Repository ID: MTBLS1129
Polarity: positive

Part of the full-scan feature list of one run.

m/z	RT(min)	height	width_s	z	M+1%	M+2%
461.251	2.48	7.2e3	2	3	81	-
236.070	2.48	5.0e3	3	-	-	-
309.176	2.48	4.1e3	3	-	-	-
730.719	2.48	4.0e3	2	-	-	-
384.771	2.49	1.5e4	2	2	40	-
712.515	2.49	3.5e3	3	-	-	-
174.022	2.50	8.2e3	2	-	-	-
712.222	2.50	5.3e3	3	-	-	-
712.367	2.50	5.1e3	2	-	-	-
236.999	2.50	4.6e3	3	-	-	-
830.755	2.50	3.9e3	2	-	-	-
712.076	2.50	3.7e3	2	-	-	-
830.926	2.50	3.7e3	2	-	-	-
268.660	2.50	6.7e3	2	-	-	-
361.181	2.50	4.5e3	3	3	54	-
523.286	2.50	4.2e3	2	-	-	-
467.598	2.50	4.2e3	2	-	-	-
467.274	2.50	4.0e3	3	-	-	-
465.232	2.51	1.4e4	2	1	24	-
344.181	2.51	4.0e3	2	-	-	-
362.890	2.52	2.9e4	2	-	-	-
88.952	2.52	2.7e4	1	-	-	-
198.941	2.52	2.2e4	1	1	16	-
188.919	2.52	1.3e4	1	-	-	-
88.022	2.52	1.2e4	1	-	-	-
120.081	2.52	1.1e4	1	-	-	-
273.955	2.52	1.0e4	15	-	-	-
100.112	2.52	9.3e3	2	-	-	-
231.907	2.52	9.1e3	7	-	-	-
77.039	2.52	7.6e3	2	-	-	-
280.095	2.52	6.1e3	1	-	-	-
229.143	2.52	4.2e3	6	-	-	-
167.013	2.52	2.0e4	110	-	-	-
585.372	2.52	7.5e3	2	-	-	-
151.035	2.52	6.5e3	38	1	19	-
364.187	2.52	5.4e3	3	-	-	-
218.151	2.53	7.7e3	37	-	-	-
218.974	2.53	4.7e3	4	-	-	-
255.945	2.53	1.4e4	17	-	-	-
510.585	2.53	1.4e4	2	3	74	-
429.225	2.53	7.6e3	2	2	46	-
295.128	2.54	1.9e4	2	1	17	-
167.548	2.54	5.1e3	119	-	-	-
130.158	2.55	1.0e4	3	-	-	-
460.928	2.55	6.0e3	2	-	-	-
344.227	2.56	2.1e4	2	1	16	-
239.966	2.56	7.1e3	15	-	-	-
365.155	2.56	5.4e3	2	-	-	-
147.035	2.56	4.0e3	17	-	-	-
600.116	2.56	9.3e3	2	-	-	-
600.314	2.56	8.5e3	2	-	-	-
500.098	2.56	6.8e3	2	2	72	-
599.914	2.56	6.7e3	2	-	-	-
600.515	2.56	5.5e3	2	-	-	-
218.977	2.56	4.8e3	3	-	-	-
500.270	2.57	9.6e3	2	3	50	-
421.991	2.57	5.8e3	2	2	47	-
422.240	2.57	4.8e3	2	-	-	-
272.933	2.57	8.5e3	10	-	-	-
491.750	2.58	1.4e4	2	2	47	-
363.699	2.58	5.7e3	2	-	-	-
436.237	2.58	5.0e3	2	-	-	-
363.869	2.58	3.9e3	2	-	-	-
377.548	2.58	2.3e4	2	3	56	-
358.197	2.58	5.5e3	2	-	-	-
372.215	2.58	4.7e3	3	-	-	-
363.529	2.58	4.3e3	2	2	40	-
436.440	2.58	4.1e3	2	-	-	-
565.817	2.59	6.4e3	2	2	50	-
598.791	2.59	7.9e3	2	2	61	-
583.281	2.59	4.5e3	2	-	-	-
627.828	2.60	6.4e3	2	3	87	-
719.073	2.60	4.9e3	2	-	-	-
538.429	2.60	4.8e3	2	-	-	-
753.391	2.60	4.5e3	2	-	-	-
718.928	2.60	3.9e3	3	-	-	-
538.571	2.60	3.7e3	3	-	-	-
791.911	2.60	2.7e4	2	3	116	-
660.775	2.60	2.3e4	3	-	-	-
792.406	2.60	2.3e4	2	-	-	-
994.105	2.60	2.3e4	2	-	-	-
660.917	2.60	2.2e4	2	-	-	-
246.170	2.60	2.0e4	2	1	14	-
660.631	2.60	1.9e4	2	-	-	-
594.315	2.60	1.8e4	3	-	-	-
770.569	2.60	1.7e4	2	3	118	-
661.061	2.60	1.5e4	2	-	-	-
694.931	2.60	1.4e4	2	-	-	-
594.564	2.60	1.4e4	3	-	-	-
771.068	2.60	1.3e4	2	-	-	-
213.101	2.60	1.3e4	1	-	-	-
678.781	2.60	1.2e4	2	1	39	-
578.304	2.60	1.1e4	2	-	-	-
578.430	2.60	1.0e4	2	-	-	-
791.739	2.60	9.8e3	2	1	52	-
661.202	2.60	9.2e3	2	-	-	-
715.930	2.60	9.1e3	2	-	-	-
715.069	2.60	8.6e3	2	1	47	-
578.557	2.60	8.3e3	2	-	-	-
660.492	2.60	7.9e3	2	-	-	-
